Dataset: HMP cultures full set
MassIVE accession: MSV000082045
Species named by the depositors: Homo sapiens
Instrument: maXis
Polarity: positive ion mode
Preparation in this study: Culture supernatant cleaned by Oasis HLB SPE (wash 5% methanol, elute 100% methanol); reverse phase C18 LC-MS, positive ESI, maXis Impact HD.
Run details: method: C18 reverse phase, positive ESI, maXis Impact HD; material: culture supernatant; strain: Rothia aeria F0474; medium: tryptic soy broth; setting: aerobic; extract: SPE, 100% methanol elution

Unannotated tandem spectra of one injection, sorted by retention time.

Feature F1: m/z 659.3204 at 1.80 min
large [>15%]: [659.319; 116.062; 656.312; 185.158; 213.153; 86.086; 328.216]
small [<15%]: [657.308; 157.088; 657.339; 171.106; 390.149; 214.157; 329.217]

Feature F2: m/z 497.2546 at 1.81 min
large [>15%]: [230.103]
small [<15%]: [127.077; 155.072; 497.253; 231.106; 268.156; 213.076; 240.161; 86.086]

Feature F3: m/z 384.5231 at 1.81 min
large [>15%]: [110.062; 363.164; 217.110; 155.081; 186.115; 86.086; 266.114; 84.034; 315.141; 363.666; 101.062; 156.068]
small [<15%]: [270.809; 183.138]

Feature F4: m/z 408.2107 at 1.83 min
large [>15%]: [213.111; 129.091; 201.112; 217.108]
small [<15%]: [229.107; 102.044; 84.070; 116.060; 84.033; 86.086; 242.177; 372.159; 199.131; 371.202]

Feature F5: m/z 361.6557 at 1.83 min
large [>15%]: [129.092; 263.125; 189.074; 84.069; 120.072; 126.043; 84.032; 86.085; 201.110; 171.066; 217.070; 116.059; 193.047; 154.041]

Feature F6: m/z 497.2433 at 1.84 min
large [>15%]: [230.099; 127.074; 155.069]
small [<15%]: [497.243; 231.102; 240.155; 213.074; 268.148; 133.047]

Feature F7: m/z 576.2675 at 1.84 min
large [>15%]: [314.153; 576.268; 217.105; 110.059; 419.695; 266.107; 155.080; 235.105; 245.114; 315.157; 363.158]
small [<15%]: [213.109; 331.142; 468.221]

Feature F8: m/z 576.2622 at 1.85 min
large [>15%]: [314.149; 576.260; 217.102; 110.057; 419.690; 266.106; 155.078; 235.101; 363.152]
small [<15%]: [315.151; 468.214; 420.193; 428.185; 331.138]

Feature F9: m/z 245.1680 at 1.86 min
large [>15%]: [86.083]
small [<15%]: [120.067; 245.167; 87.087; 198.116; 226.110; 130.037; 84.032; 132.089; 199.169; 197.116; 158.084]

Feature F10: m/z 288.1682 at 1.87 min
large [>15%]: [86.082; 175.090; 171.096]
small [<15%]: [129.087; 118.071; 288.169; 143.103; 87.085; 157.080]

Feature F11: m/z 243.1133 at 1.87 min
large [>15%]: [197.111; 86.082; 225.103; 84.031; 129.051]
small [<15%]: [130.034; 243.115; 198.111; 87.086; 226.110; 120.061; 102.038; 130.074; 84.099]

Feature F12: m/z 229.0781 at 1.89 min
large [>15%]: [181.078; 229.079; 125.054]
small [<15%]: [153.084; 182.081]

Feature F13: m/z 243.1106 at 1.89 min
large [>15%]: [197.108; 86.082; 225.102; 84.029; 129.049]
small [<15%]: [120.065; 198.114; 130.033; 226.105; 217.115; 130.050; 98.048; 215.115; 121.064]

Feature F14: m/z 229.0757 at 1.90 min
large [>15%]: [181.076; 229.075; 125.053]
small [<15%]: [153.084; 182.078; 84.029]

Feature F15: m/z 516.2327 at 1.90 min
large [>15%]: [288.162; 86.081; 171.092; 175.086]
small [<15%]: [289.166; 244.102; 118.068; 129.084; 87.083; 143.099]

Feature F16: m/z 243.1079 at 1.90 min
large [>15%]: [197.106; 86.080; 225.099; 84.028; 129.047; 130.032]
small [<15%]: [217.115; 120.061; 84.066; 243.111; 169.112; 198.110; 130.072; 228.073]

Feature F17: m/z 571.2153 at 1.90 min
large [>15%]: [187.085; 288.162; 217.094; 314.139; 110.053; 155.072; 268.063; 367.124; 235.095; 266.096; 213.099; 185.034; 286.075; 385.135]

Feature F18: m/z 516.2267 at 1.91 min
large [>15%]: [288.159; 86.079; 171.090; 175.085; 289.163]
small [<15%]: [244.098; 129.083; 118.067; 345.137; 329.143; 87.083; 270.151]

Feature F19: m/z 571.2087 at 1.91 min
large [>15%]: [187.084; 288.160; 314.135; 110.053; 217.093; 367.120; 155.071; 213.098; 86.080; 120.061; 268.061; 185.032; 266.093; 235.091]

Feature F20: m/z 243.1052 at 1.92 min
large [>15%]: [197.104; 86.079; 225.095; 120.062; 84.028; 198.106; 130.030; 129.046; 217.107; 152.091]
small [<15%]: [226.102; 147.085; 98.080; 225.129]

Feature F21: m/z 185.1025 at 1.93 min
large [>15%]: [185.104; 86.079]
small [<15%]: [140.084; 157.110; 112.093; 128.038; 87.081; 141.091; 128.088; 168.075; 84.062; 172.971; 181.951; 113.014]

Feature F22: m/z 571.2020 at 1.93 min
large [>15%]: [187.082; 288.155; 86.078; 185.030; 314.130; 213.093; 110.052; 217.092; 367.119; 266.092; 268.059; 120.061; 331.116; 428.163]

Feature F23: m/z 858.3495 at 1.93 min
large [>15%]: [187.082; 571.202; 385.122; 288.155; 268.059]
small [<15%]: [185.031; 86.079; 576.229; 572.200; 367.115; 188.085; 286.068; 240.068; 217.091]

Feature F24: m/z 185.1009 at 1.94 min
large [>15%]: [185.100; 86.077; 157.109]
small [<15%]: [140.084; 112.092; 114.070; 87.078]

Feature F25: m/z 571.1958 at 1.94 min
large [>15%]: [187.080; 288.152; 86.077; 213.092; 217.090; 314.128; 110.051; 120.059; 235.087; 155.068; 266.087; 331.117; 268.056; 385.120]

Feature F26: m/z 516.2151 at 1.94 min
large [>15%]: [288.152; 86.077; 345.130; 289.155; 171.088; 244.097]
small [<15%]: [329.139; 118.064; 197.099; 169.108; 175.081; 143.093; 346.133; 226.087]

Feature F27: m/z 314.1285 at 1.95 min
large [>15%]: [197.098; 90.035; 86.077; 84.024; 102.036; 130.043; 142.060; 225.091; 148.038]
small [<15%]: [110.052; 198.104; 195.089; 116.049; 167.095]

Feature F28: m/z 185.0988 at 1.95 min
large [>15%]: [185.099; 86.077]
small [<15%]: [157.108; 112.091; 140.082; 114.071; 128.033]

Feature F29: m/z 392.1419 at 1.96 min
large [>15%]: [245.079; 120.058; 244.090; 320.114; 217.094; 86.076; 84.061; 169.072; 141.077]
small [<15%]: [130.025; 129.080; 386.145; 246.084; 110.047]

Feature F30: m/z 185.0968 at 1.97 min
large [>15%]: [185.096; 86.076]
small [<15%]: [157.106; 140.081; 112.089; 114.068; 87.081; 144.951; 158.115]

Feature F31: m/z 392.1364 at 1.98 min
large [>15%]: [245.074; 120.056; 244.089; 84.060; 169.067; 217.098; 141.076; 320.109; 86.075; 129.078; 147.049]
small [<15%]: [110.049; 223.072; 130.025]

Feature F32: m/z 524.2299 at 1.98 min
large [>15%]: [288.143; 86.075; 171.081; 332.088; 175.075]
small [<15%]: [289.147; 522.676; 129.076; 118.062; 148.031; 235.053; 242.108; 84.059; 472.162]

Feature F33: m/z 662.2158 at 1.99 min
large [>15%]: [662.213; 660.209; 306.068; 419.133; 278.077; 244.086; 249.054]
small [<15%]: [221.066; 147.049; 391.082; 420.139; 244.053; 391.140; 133.034]

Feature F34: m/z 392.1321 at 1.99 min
large [>15%]: [245.071; 120.055; 244.086; 84.059; 86.073; 320.106; 169.065; 217.088; 141.075; 147.048; 129.076; 246.079; 223.066]
small [<15%]: [84.023]

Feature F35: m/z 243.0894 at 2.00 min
large [>15%]: [197.091; 225.082; 86.074; 84.022]
small [<15%]: [198.094; 243.088; 130.021; 226.085; 129.038; 120.053]

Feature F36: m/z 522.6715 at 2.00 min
large [>15%]: [86.074; 288.139; 332.087; 129.074; 175.074; 185.055; 171.079; 522.670; 242.106; 84.058]
small [<15%]: [472.156; 235.047; 148.029; 391.654]

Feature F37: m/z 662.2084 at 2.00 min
large [>15%]: [662.208; 660.202; 306.065; 278.075; 244.084; 419.128; 249.053; 221.061]
small [<15%]: [391.078; 133.033; 391.140; 141.037; 307.069; 147.046]

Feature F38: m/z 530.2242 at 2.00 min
large [>15%]: [288.139; 86.074; 171.079; 175.073]
small [<15%]: [289.142; 129.074; 118.059; 143.088; 147.045; 87.078; 244.087]

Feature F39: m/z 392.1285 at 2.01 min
large [>15%]: [245.068; 120.054; 320.101; 84.058; 244.084; 86.074; 169.063; 217.082; 141.075]
small [<15%]: [246.073; 129.074; 223.063; 316.108; 84.023]

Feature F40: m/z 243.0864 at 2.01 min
large [>15%]: [197.089; 225.079; 86.073; 84.021; 243.087]
small [<15%]: [198.091; 226.083; 130.020; 129.036; 120.053; 217.092; 141.037; 87.076; 152.073]

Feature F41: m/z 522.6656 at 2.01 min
large [>15%]: [332.082; 86.073; 129.072; 522.662; 288.135; 235.047; 148.028; 84.057; 242.102]
small [<15%]: [131.088; 472.153; 333.085; 240.088; 185.053]

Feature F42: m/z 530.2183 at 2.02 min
large [>15%]: [288.137; 86.073; 175.071; 171.077]
small [<15%]: [289.140; 110.045; 118.059; 129.072; 528.184; 84.021; 147.044; 143.090; 187.067; 217.075]

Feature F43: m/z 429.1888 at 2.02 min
large [>15%]: [429.188; 197.089; 330.139; 86.073; 244.082; 211.100; 183.111; 331.140; 169.100; 310.148]
small [<15%]: [130.016; 147.041; 312.136; 411.185]

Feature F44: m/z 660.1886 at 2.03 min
large [>15%]: [660.188]
small [<15%]: [391.069; 306.057; 133.029; 244.042; 657.193; 278.068; 129.072; 513.167; 249.047; 244.079; 147.043; 259.040; 419.117]

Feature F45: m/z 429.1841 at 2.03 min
large [>15%]: [429.184; 330.135; 244.078; 197.086; 86.071; 183.108; 211.100; 310.149; 169.096]
small [<15%]: [233.099; 411.180; 84.058; 148.022; 130.016]

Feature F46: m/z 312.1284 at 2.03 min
large [>15%]: [139.090; 195.070; 167.081; 84.057; 122.068; 284.143]
small [<15%]: [140.097; 196.076; 110.067; 310.107; 120.050; 185.011; 116.041; 86.069]

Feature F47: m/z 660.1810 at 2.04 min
large [>15%]: [660.180; 657.188; 133.028; 244.041; 391.065]
small [<15%]: [306.054; 86.072; 241.030; 513.159; 171.072; 157.059; 278.065; 490.111; 288.128]

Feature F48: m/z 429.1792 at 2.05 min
large [>15%]: [244.076; 429.177; 330.130; 197.085; 86.070; 169.095; 211.097; 310.150; 183.107]
small [<15%]: [233.098; 331.134; 84.020; 312.124; 129.068]

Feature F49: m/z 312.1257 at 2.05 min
large [>15%]: [195.070; 139.089; 167.080; 140.092; 122.066; 196.074; 284.138; 84.057; 120.049]
small [<15%]: [195.045; 244.112; 157.023; 110.040; 235.054]

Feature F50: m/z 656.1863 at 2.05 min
large [>15%]: [656.189; 157.060; 524.163; 227.053]
small [<15%]: [472.140; 391.065; 199.063; 133.028; 185.049; 513.159; 213.111; 116.040; 129.069; 244.039]

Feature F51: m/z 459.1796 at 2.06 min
large [>15%]: [247.073; 213.110; 86.070; 185.120; 312.157]
small [<15%]: [148.021; 459.183; 214.112; 84.018; 248.075; 186.126; 215.090; 110.040; 360.136]

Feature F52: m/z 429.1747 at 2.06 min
large [>15%]: [244.073; 429.176; 330.128; 197.082; 86.070; 147.039; 211.094]
small [<15%]: [183.108; 169.093; 245.075; 310.144; 130.014; 157.095; 148.024]

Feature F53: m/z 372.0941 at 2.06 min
large [>15%]: [148.023; 197.081; 102.026; 84.019; 86.069; 130.016; 225.070; 195.105; 110.041]
small [<15%]: [198.088; 84.056; 157.057; 129.070; 112.007]

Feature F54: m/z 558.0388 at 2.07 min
large [>15%]: [120.046; 558.040; 540.032; 530.049; 411.007; 221.074; 290.010; 269.030; 555.184; 457.071; 121.992; 392.997; 240.038; 309.980]

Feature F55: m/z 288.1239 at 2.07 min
large [>15%]: [86.069; 120.047; 106.019; 175.064; 130.030; 245.069; 84.018]
small [<15%]: [171.070; 217.080; 129.066; 143.080; 116.035; 195.065; 126.019]

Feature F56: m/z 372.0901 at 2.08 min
large [>15%]: [148.022; 197.080; 86.069; 84.017; 102.025; 130.015; 225.071]
small [<15%]: [110.040; 147.037; 129.031; 195.101; 198.085; 136.040; 141.028]

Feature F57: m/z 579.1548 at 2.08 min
large [>15%]: [314.098; 576.165; 217.066; 110.039; 266.062; 576.669; 155.052; 235.062; 229.099; 350.057; 315.099; 363.092]
small [<15%]: [468.136; 376.102]

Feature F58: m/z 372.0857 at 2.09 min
large [>15%]: [148.020; 197.077; 86.069; 84.016; 102.022; 129.065; 130.014; 225.068; 110.037; 136.037; 195.096]
small [<15%]: [147.038; 198.079; 235.063]

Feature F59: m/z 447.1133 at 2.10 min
large [>15%]: [447.114; 316.106; 342.097; 229.040; 86.067; 104.020; 211.088; 201.053; 183.099; 219.076]
small [<15%]: [147.035; 317.108; 343.100; 102.023]

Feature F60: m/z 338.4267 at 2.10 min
large [>15%]: [110.037; 244.102; 120.045; 84.052; 226.068; 86.067; 129.065; 104.020; 147.072; 240.065]
small [<15%]: [274.084; 226.096; 233.104; 130.048]
